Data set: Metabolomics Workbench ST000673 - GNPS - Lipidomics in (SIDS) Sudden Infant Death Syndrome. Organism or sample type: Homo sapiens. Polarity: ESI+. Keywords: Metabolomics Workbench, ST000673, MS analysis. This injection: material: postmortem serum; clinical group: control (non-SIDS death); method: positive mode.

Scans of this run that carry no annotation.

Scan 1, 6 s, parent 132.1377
55.028;0.02 | 58.066;0.09 | 70.068;0.02 | 72.080;0.04 | 73.038;0.07 | 86.094;0.74 | 90.088;0.04 | 97.072;0.03 | 100.109;0.03 | 103.953;0.02 | 114.124;0.06 | 115.083;0.26 | 115.132;0.03 | 132.134;1.00

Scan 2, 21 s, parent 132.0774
58.054;0.02 | 68.050;0.02 | 69.045;0.02 | 69.069;0.02 | 72.055;0.03 | 86.059;0.03 | 86.070;0.02 | 86.095;0.24 | 87.053;0.10 | 87.076;0.03 | 90.053;1.00 | 114.063;0.11 | 115.047;0.05

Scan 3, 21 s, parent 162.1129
57.037;0.08 | 58.068;0.11 | 59.076;0.05 | 60.084;0.31 | 61.031;0.01 | 85.030;0.28 | 102.093;0.28 | 103.040;0.38 | 162.112;1.00

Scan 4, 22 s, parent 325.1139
96.924;0.28 | 112.896;0.26 | 114.892;0.61 | 150.977;0.96 | 166.950;0.81 | 168.948;0.55 | 207.012;0.84 | 208.936;0.26 | 243.069;0.29 | 265.028;0.82 | 266.894;0.54 | 267.054;0.31 | 289.006;0.25 | 325.110;1.00

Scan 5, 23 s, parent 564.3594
112.896;0.42 | 114.893;0.27 | 136.939;0.28 | 270.830;0.27 | 286.802;0.32 | 292.876;0.55 | 294.871;0.40 | 300.947;0.18 | 308.847;0.20 | 310.850;0.27 | 316.924;0.17 | 466.781;1.00 | 526.231;0.20 | 564.359;0.28

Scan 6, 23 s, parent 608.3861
136.941;0.12 | 166.949;0.14 | 234.915;0.07 | 292.876;0.09 | 294.871;0.08 | 316.915;0.06 | 330.954;0.14 | 346.934;0.11 | 510.258;0.86 | 510.763;0.06 | 510.938;0.15 | 526.232;1.00 | 559.306;0.07 | 608.387;0.14

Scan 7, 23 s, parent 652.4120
112.896;0.22 | 136.940;0.22 | 218.942;0.15 | 234.915;0.18 | 276.901;0.15 | 292.875;1.00 | 308.850;0.14 | 316.919;0.25 | 332.891;0.12 | 456.880;0.37 | 472.855;0.46 | 554.303;0.11 | 554.854;0.83 | 570.830;0.13

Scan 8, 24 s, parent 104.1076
56.050;0.01 | 58.066;0.55 | 59.074;0.06 | 60.082;0.78 | 104.104;1.00

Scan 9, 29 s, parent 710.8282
176.874;0.13 | 234.911;0.13 | 325.140;0.16 | 332.890;0.18 | 416.905;0.13 | 416.978;0.13 | 425.135;1.00 | 426.136;0.25 | 427.140;0.17 | 453.168;0.62 | 612.854;0.12 | 613.331;0.18 | 661.891;0.12 | 710.818;0.26

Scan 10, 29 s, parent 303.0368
94.930;0.05 | 120.966;0.05 | 122.924;0.06 | 136.940;0.62 | 138.937;0.32 | 204.927;0.05 | 205.057;0.08 | 218.948;0.05 | 220.943;0.12 | 221.033;1.00 | 258.930;0.10 | 285.202;0.17 | 286.176;0.06 | 303.037;0.78

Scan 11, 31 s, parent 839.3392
425.135;0.47 | 453.166;1.00 | 839.338;0.13

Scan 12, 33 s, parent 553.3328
139.122;0.06 | 357.047;0.02 | 437.192;0.01 | 453.166;0.66 | 454.169;0.05 | 455.168;0.86 | 491.128;0.07 | 493.125;0.02 | 518.382;0.01 | 551.545;0.01 | 553.325;1.00
